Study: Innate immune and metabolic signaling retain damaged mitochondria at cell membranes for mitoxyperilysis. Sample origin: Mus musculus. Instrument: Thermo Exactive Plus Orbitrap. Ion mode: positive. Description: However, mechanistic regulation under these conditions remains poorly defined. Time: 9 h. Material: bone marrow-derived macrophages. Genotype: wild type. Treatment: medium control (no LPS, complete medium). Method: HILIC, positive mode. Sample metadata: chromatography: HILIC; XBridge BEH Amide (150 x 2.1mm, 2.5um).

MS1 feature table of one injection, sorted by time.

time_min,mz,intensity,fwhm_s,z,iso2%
14.21,114.0661,4.7e5,37,-,-
14.21,154.1337,4.7e5,61,-,-
14.21,160.0754,4.5e5,12,-,-
14.21,321.0369,4.2e5,14,-,-
14.21,115.9574,4.1e5,45,-,-
14.21,117.0572,4.0e5,9,-,-
14.21,128.1181,3.9e5,49,-,-
14.21,156.9839,3.5e5,49,-,-
14.21,115.0538,3.2e5,12,-,-
14.21,96.0807,3.1e5,14,-,-
14.21,166.1419,2.8e5,9,-,-
14.21,300.9851,2.5e5,12,-,-
14.21,84.0807,2.4e5,14,-,-
14.21,105.0900,2.4e5,45,-,-
14.25,231.1698,3.1e6,9,1,-
14.25,444.0557,2.0e6,82,-,-
14.25,446.0527,2.0e6,85,-,-
14.25,121.0777,1.8e6,14,-,-
14.25,111.0916,1.6e6,44,-,-
14.25,93.0698,1.6e6,14,-,-
14.25,77.0383,1.5e6,14,-,-
14.25,299.0083,1.2e6,14,-,-
14.25,131.1178,1.1e6,11,-,-
14.25,119.0729,9.8e5,11,-,-
14.25,190.0860,9.4e5,14,-,-
14.25,166.1425,9.2e5,7,-,-
14.25,70.0651,9.0e5,30,-,-
14.25,499.0560,8.1e5,28,-,-
14.25,501.0530,6.8e5,21,-,-
14.25,208.1805,6.7e5,132,-,-
14.25,423.0605,6.5e5,11,-,-
14.25,239.2477,6.0e5,9,-,-
14.25,389.0553,6.0e5,85,-,-
14.25,121.0646,5.4e5,16,-,-
14.25,227.0786,5.2e5,9,-,-
14.25,301.0042,5.2e5,14,-,-
14.25,425.0567,4.9e5,11,-,-
14.25,297.0077,4.6e5,14,-,-
14.25,147.0106,4.0e5,25,-,-
14.25,165.0213,4.0e5,25,-,-
14.25,120.0112,3.7e5,25,-,-
14.25,707.0730,3.6e5,95,-,-
14.25,387.0839,3.3e5,11,-,-
14.25,208.1003,3.3e5,11,-,-
14.25,268.1033,3.2e5,30,-,-
14.25,188.1378,2.9e5,9,-,-
14.25,221.0917,2.8e5,16,-,-
14.25,263.1417,2.6e5,14,-,-
14.25,339.0462,2.4e5,95,-,-
14.25,206.8200,2.4e5,9,-,-
14.25,196.9094,2.4e5,23,-,-
14.29,255.9815,2.6e6,14,1,28
14.29,282.0262,2.4e6,16,1,37
14.29,167.0833,2.2e6,14,1,-
14.29,107.0490,2.0e6,14,1,-
14.29,343.2104,1.1e6,388,-,-
14.29,261.9745,1.1e6,16,-,-
14.29,79.0541,7.1e5,14,-,-
14.29,506.2423,7.0e5,11,-,-
14.29,148.0755,4.9e5,14,-,-
14.29,105.0698,4.4e5,14,-,-
14.29,178.0159,3.7e5,11,-,-
14.29,89.5066,3.6e5,69,-,-
14.29,254.9846,3.4e5,11,-,-
14.29,128.0527,3.1e5,30,-,-
14.33,134.1174,1.1e6,37,-,-
14.33,814.9817,8.2e5,21,2,-
14.33,120.0465,5.9e5,7,-,-
14.33,176.0374,5.7e5,25,-,-
14.33,166.0305,5.3e5,9,-,-
14.33,841.9399,4.0e5,16,2,-
14.33,184.9328,3.8e5,52,-,-
14.33,801.4667,3.7e5,16,-,-
14.36,192.0686,2.0e6,16,-,-
14.36,773.9413,4.6e5,11,2,-
14.36,132.0615,3.6e5,9,-,-
14.40,295.1643,3.4e6,9,1,-
14.40,292.1018,2.2e6,16,1,-
14.40,131.9297,2.0e6,51,-,-
14.40,786.8863,1.6e6,11,2,-
14.40,433.2469,1.4e6,11,-,-
14.40,122.0810,1.3e6,28,-,-
14.40,678.9003,8.4e5,11,2,-
14.40,191.0483,7.4e5,11,-,-
14.40,770.9167,6.9e5,11,2,-
14.40,209.0917,6.3e5,14,-,-
14.40,520.5083,5.5e5,9,-,-
14.40,389.0760,5.0e5,14,-,-
14.40,538.5189,3.8e5,9,-,-
14.40,700.5693,3.7e5,9,-,-
14.40,391.0723,3.4e5,18,-,-
14.40,182.1650,3.3e5,40,-,-
14.40,353.0993,3.0e5,11,-,-
14.40,192.0654,2.8e5,14,-,-
14.40,256.0809,2.6e5,11,-,-
14.44,186.0759,3.8e6,11,1,-
14.44,248.0421,3.7e6,11,1,39
14.44,265.0242,3.6e6,14,-,-
14.44,155.9741,1.9e6,39,-,-
14.44,222.0968,1.9e6,11,-,-
14.44,133.0989,1.8e6,11,-,-
14.44,355.0919,1.6e6,9,-,-
14.44,144.0654,1.3e6,14,-,-
14.44,223.9946,1.3e6,11,-,-
14.44,267.0200,1.3e6,14,-,-
14.44,357.0879,1.2e6,9,-,-
14.44,110.0199,1.1e6,46,-,-
14.44,126.0549,8.7e5,14,-,-
14.44,265.0208,8.1e5,11,-,-
14.44,353.0915,8.0e5,9,-,-
14.44,750.9207,7.8e5,9,2,-
14.44,168.0653,7.6e5,14,-,-
14.44,227.9905,7.5e5,14,-,-
14.44,269.0166,7.0e5,14,-,-
14.44,189.0576,5.8e5,25,-,-
14.44,154.0837,5.3e5,11,-,-
14.44,294.2266,4.8e5,11,-,-
14.44,220.0021,3.9e5,9,-,-
14.44,253.0281,3.9e5,28,-,-
14.44,262.0268,3.6e5,11,-,-
14.44,221.0006,3.4e5,9,-,-
14.44,828.9319,3.3e5,14,2,-
14.44,853.4347,3.1e5,14,-,-
14.44,156.1495,3.1e5,37,-,-
14.44,126.1025,2.6e5,37,-,-
14.44,825.9733,2.4e5,14,-,-
14.44,242.0082,2.4e5,14,-,-
14.48,136.0617,1.1e6,28,-,-
14.48,369.1506,1.1e6,9,-,-
14.48,266.1084,8.7e5,9,-,-
14.48,132.1415,8.6e5,11,-,-
14.48,801.9730,7.9e5,16,2,-
14.48,85.0284,6.7e5,9,-,-
14.48,270.0741,4.0e5,11,-,-
14.48,141.1022,3.7e5,37,-,-
14.48,289.0685,3.4e5,11,-,-
14.48,165.1395,2.9e5,44,-,-
14.48,180.0864,2.8e5,14,-,-
14.48,127.0388,2.4e5,14,-,-
14.52,84.9112,1.8e6,9,-,-
14.52,259.1468,9.4e5,9,-,-
14.52,86.9086,6.0e5,9,-,-
14.52,229.2269,5.5e5,7,-,-
14.52,245.0762,3.2e5,21,-,-
14.52,778.9018,2.9e5,11,2,-
14.59,358.9786,3.5e6,9,-,-
14.59,360.9756,2.9e6,9,-,-
14.59,379.9079,2.7e6,16,-,-
14.59,381.9051,2.4e6,14,-,-
14.59,754.9223,1.8e6,16,-,-
14.59,356.9815,1.8e6,9,-,-
14.59,756.9194,1.5e6,16,-,-
14.59,752.9252,1.5e6,16,-,-
14.59,733.9941,1.5e6,9,-,-
14.59,362.9728,1.3e6,9,-,-
14.59,377.9108,1.1e6,14,-,-
14.59,383.9022,1.1e6,14,-,-
14.59,735.9912,1.0e6,9,-,-
14.59,731.9970,1.0e6,9,-,-
14.59,758.9166,9.4e5,14,-,-
14.59,197.9726,6.5e5,9,-,-
14.59,737.9883,6.3e5,9,-,-
14.59,91.9663,6.1e5,21,-,-
14.59,729.9999,5.9e5,9,-,-
14.59,330.0576,5.9e5,19,-,-
14.59,199.9697,5.6e5,9,-,-
14.59,413.9788,4.7e5,9,-,-
14.59,760.9135,4.6e5,14,-,-
14.59,218.9018,4.5e5,14,-,-
14.59,220.8987,4.2e5,14,-,-
14.59,372.0681,3.1e5,12,-,-
14.59,305.9755,2.8e5,16,-,-
14.59,320.7157,2.8e5,16,-,-
14.59,139.9878,2.8e5,39,-,-
14.63,402.8344,1.0e6,14,-,-
14.63,116.8916,3.7e5,12,-,-
14.63,434.9081,3.3e5,14,-,-
14.67,340.6844,2.3e6,9,-,-
14.67,817.7113,2.2e6,9,-,-
14.67,410.6222,2.2e6,12,-,-
14.67,796.7815,2.2e6,9,1,97
14.67,819.7084,2.1e6,9,-,-
14.67,412.6195,2.1e6,9,-,-
14.67,775.8519,2.1e6,14,-,-
14.67,486.5524,1.9e6,12,-,-
14.67,794.7845,1.9e6,9,-,-
14.67,484.5551,1.9e6,12,-,-
14.67,838.6394,1.7e6,9,-,-
14.67,815.7140,1.7e6,9,-,-
14.67,773.8547,1.7e6,14,-,-
14.67,777.8491,1.6e6,14,-,-
14.67,840.6366,1.6e6,9,-,-
14.67,836.6422,1.3e6,9,-,-
14.67,800.7760,1.3e6,9,-,-
14.67,400.8373,1.2e6,14,-,-
14.67,488.5498,1.2e6,9,-,-
14.67,408.6249,1.2e6,9,-,-
14.67,821.7056,1.2e6,9,-,-
14.67,560.4842,1.2e6,12,-,-
14.67,859.5691,1.1e6,9,-,-
14.67,779.8461,1.1e6,14,-,-
14.67,842.6338,1.1e6,9,-,-
14.67,558.4871,9.5e5,9,-,-
14.67,266.7524,9.4e5,9,-,-
14.67,857.5718,9.2e5,9,-,-
14.67,861.5663,9.2e5,9,-,-
14.67,414.6169,9.1e5,9,-,-
14.67,482.5578,8.0e5,9,-,-
14.67,562.4816,7.8e5,9,-,-
14.67,190.8231,7.7e5,9,-,-
14.67,792.7874,7.7e5,9,-,-
14.67,813.7169,7.5e5,9,-,-
14.67,880.4987,7.4e5,9,-,-
14.67,634.4164,7.0e5,9,-,-
14.67,421.7667,6.9e5,9,-,-
14.67,823.7029,6.8e5,9,-,-
14.67,882.4958,6.5e5,9,-,-
14.67,390.6267,6.4e5,14,-,-
14.67,863.5633,6.2e5,9,-,-
14.67,834.6466,5.9e5,9,-,-
14.67,802.7732,5.6e5,9,-,-
14.67,564.4791,5.4e5,9,-,-
14.67,398.8401,5.3e5,12,-,-
14.67,404.8317,5.2e5,9,-,-
14.67,423.7638,5.1e5,9,-,-
14.67,490.5473,5.1e5,9,-,-
14.67,710.3457,5.0e5,9,-,-
14.67,781.8435,5.0e5,9,-,-
14.67,878.5015,5.0e5,9,-,-
14.67,636.4138,4.9e5,9,-,-
14.67,466.5572,4.8e5,14,-,-
14.67,844.6308,4.7e5,9,-,-
14.67,632.4191,4.7e5,9,-,-
14.67,342.6820,4.6e5,9,-,-
14.67,708.3483,4.5e5,9,-,-
14.67,536.4956,4.0e5,9,-,-
14.67,884.4932,4.0e5,9,-,-
14.67,99.5121,3.6e5,53,-,-
14.67,612.4237,3.6e5,12,-,-
14.67,556.4897,3.6e5,9,-,-
14.67,419.7695,3.5e5,9,-,-
14.67,610.4264,3.3e5,9,-,-
14.67,582.7733,3.2e5,9,-,-
14.67,425.7612,3.1e5,9,-,-
14.67,508.8412,2.8e5,9,-,-
14.67,804.7702,2.6e5,9,-,-
14.67,455.8378,2.6e5,9,-,-
14.67,416.6144,2.6e5,9,-,-
14.67,444.6933,2.6e5,9,-,-
14.67,784.2776,2.5e5,9,-,-
14.67,584.7704,2.5e5,9,-,-
14.67,468.5552,2.5e5,12,-,-
14.67,529.7704,2.5e5,9,-,-
14.67,706.3508,2.5e5,9,-,-
14.67,561.8437,2.4e5,9,-,-
14.71,98.5119,1.3e6,74,-,-
14.71,106.0862,9.6e5,9,-,-
14.71,388.6295,8.8e5,14,-,-
14.71,462.5624,8.4e5,14,-,-
14.71,464.5597,7.6e5,14,-,-
14.71,771.8576,7.2e5,14,-,-
14.71,174.9532,7.2e5,42,-,-
14.71,133.9267,6.7e5,51,-,-
14.71,314.6967,6.1e5,16,-,-
14.71,79.9896,5.6e5,21,-,-
14.71,538.4929,5.0e5,12,-,-
14.71,312.7000,4.9e5,16,1,-
14.71,386.6325,4.6e5,14,-,-
14.71,113.9636,4.6e5,62,-,-
14.71,460.5653,4.1e5,12,-,-
14.71,638.4110,3.8e5,9,-,-
14.71,540.4904,3.6e5,9,-,-
14.71,154.9901,3.1e5,49,-,-
14.71,240.7651,3.1e5,21,-,-
14.71,432.9113,3.1e5,14,-,-
14.71,614.4214,2.8e5,12,-,-
14.71,392.6244,2.7e5,12,-,-
14.71,688.3532,2.6e5,12,-,-
14.71,316.6943,2.5e5,19,-,-
14.71,316.6977,2.4e5,16,-,-
14.75,337.8828,3.4e5,7,-,-
14.75,335.8851,3.4e5,12,-,-
14.75,208.0134,2.5e5,7,-,-
14.75,487.9116,2.4e5,14,-,-
14.79,358.9786,3.1e6,12,-,-
14.79,360.9757,2.6e6,12,-,-
14.79,248.0421,2.4e6,12,-,-
14.79,260.0525,1.8e6,12,-,-
14.79,229.1542,1.7e6,9,-,-
14.79,733.9941,1.5e6,9,-,-
14.79,731.9970,1.2e6,9,-,-
14.79,362.9728,1.1e6,12,-,-
14.79,735.9912,1.0e6,12,-,-
14.79,250.0376,9.0e5,12,-,-
14.79,259.1468,8.7e5,9,-,-
14.79,737.9883,7.4e5,9,-,-
14.79,170.0576,6.1e5,9,-,-
14.79,197.9726,6.0e5,12,-,-
14.79,730.0000,5.2e5,12,-,-
14.79,333.8853,5.1e5,7,-,-
14.79,199.9697,5.0e5,12,-,-
14.79,411.9818,4.8e5,9,-,-
14.79,269.0167,3.9e5,9,-,-
14.79,297.9301,3.4e5,9,-,-
14.79,299.9268,3.3e5,14,-,-
14.79,739.9853,3.1e5,19,-,-
14.79,364.9699,3.1e5,9,-,-
14.83,223.9979,3.4e6,12,-,-
14.83,222.0968,2.6e6,9,-,-
14.83,221.9975,2.4e6,7,-,-
14.83,265.0241,2.2e6,9,-,-
14.83,657.2331,2.2e6,9,-,-
14.83,172.9562,2.1e6,56,-,-
14.83,144.0654,1.8e6,9,-,-
14.83,174.0582,1.7e6,12,-,-
14.83,263.0238,1.6e6,7,-,-
14.83,353.1155,1.5e6,9,1,-
14.83,168.0654,1.3e6,9,-,-
14.83,126.0549,1.0e6,9,-,-
14.83,122.0811,9.3e5,9,-,-
14.83,85.0284,8.1e5,9,-,-
14.83,192.0687,8.0e5,9,-,-
14.83,225.9933,7.6e5,9,-,-
14.83,267.0199,7.3e5,9,-,-
14.83,225.9951,7.0e5,7,-,-
14.83,245.0584,6.1e5,12,-,-
14.83,115.0753,5.8e5,7,-,-
14.83,174.9565,5.5e5,70,-,-
14.83,180.0865,5.5e5,9,-,-
14.83,133.9300,5.5e5,63,-,-
14.83,80.0494,4.3e5,14,-,-
14.83,158.1538,3.8e5,33,-,-
14.83,205.0968,3.5e5,9,-,-
14.83,162.0759,3.4e5,9,-,-
14.83,238.7678,3.3e5,21,-,-
14.87,284.0982,2.4e6,9,-,-
14.87,111.0202,3.9e5,35,-,-
14.91,96.9217,8.7e5,30,-,-
14.91,244.0782,4.3e5,9,-,-
14.91,98.9187,3.3e5,14,-,-
14.94,777.4837,1.6e6,7,-,-
14.94,779.4808,1.3e6,7,-,-
14.94,773.4892,7.2e5,7,-,-
14.98,546.6134,3.7e6,20,-,-
14.98,784.4362,3.6e6,20,1,63
14.98,550.6076,3.6e6,20,-,-
14.98,436.6868,3.5e6,20,-,-
14.98,610.5614,3.5e6,20,-,-
14.98,494.6457,3.4e6,20,-,-
14.98,668.5206,3.0e6,20,-,-
14.98,778.4450,2.1e6,20,-,-
14.98,602.5743,1.9e6,20,-,-
14.98,840.3970,1.6e6,18,-,-
14.98,842.3941,1.4e6,18,-,-
14.98,544.6164,1.4e6,20,-,-
14.98,612.5585,1.3e6,20,-,-
14.98,898.3565,1.1e6,18,-,-
14.98,896.3593,9.5e5,18,-,-
14.98,844.3913,7.3e5,18,-,-
14.98,836.4030,5.4e5,18,-,-
14.98,121.9743,5.3e5,23,-,-
14.98,554.6007,4.8e5,20,-,-
14.98,245.0699,3.8e5,20,-,-
14.98,257.1717,3.2e5,49,-,-
15.02,662.5294,3.1e6,20,-,-
15.02,720.4873,1.6e6,18,-,-
15.02,728.4754,1.1e6,16,-,-
15.02,438.6838,6.8e5,20,-,-
15.02,776.4479,5.3e5,18,-,-
15.02,80.9287,4.9e5,9,-,-
15.02,146.1650,3.6e5,23,-,-
15.02,894.3625,3.4e5,16,-,-
15.02,80.9667,3.2e5,16,-,-
15.06,726.4784,2.0e6,20,-,-
15.06,496.6427,8.8e5,20,-,-
15.06,660.5323,8.3e5,18,-,-
15.06,846.3885,3.9e5,18,-,-
15.14,724.4814,3.0e6,20,-,-
15.14,722.4843,2.6e6,20,-,-
15.14,552.6047,1.6e6,20,-,-
15.14,243.0729,1.1e6,23,-,-
15.14,838.4000,1.1e6,18,-,-
15.14,202.8560,9.3e5,20,-,-
15.14,320.7695,8.2e5,20,-,-
15.14,788.4303,8.2e5,20,-,-
15.14,185.1815,5.2e5,22,-,-
15.14,718.4902,4.8e5,16,-,-
15.14,730.4726,4.0e5,16,-,-
15.14,262.8112,2.4e5,20,-,-
15.17,260.8142,2.6e6,23,-,-
15.17,804.4869,1.7e6,18,-,-
15.17,750.5217,1.3e6,18,-,-
15.17,378.7281,8.2e5,20,-,-
15.17,265.9986,3.6e5,18,-,-
15.17,267.0710,2.5e5,9,-,-
15.21,632.6091,3.7e6,11,-,-
15.21,510.7021,3.6e6,11,-,-
15.21,400.7757,3.4e6,9,-,-
15.21,628.6150,3.4e6,11,-,-
15.21,688.5699,3.4e6,14,-,-
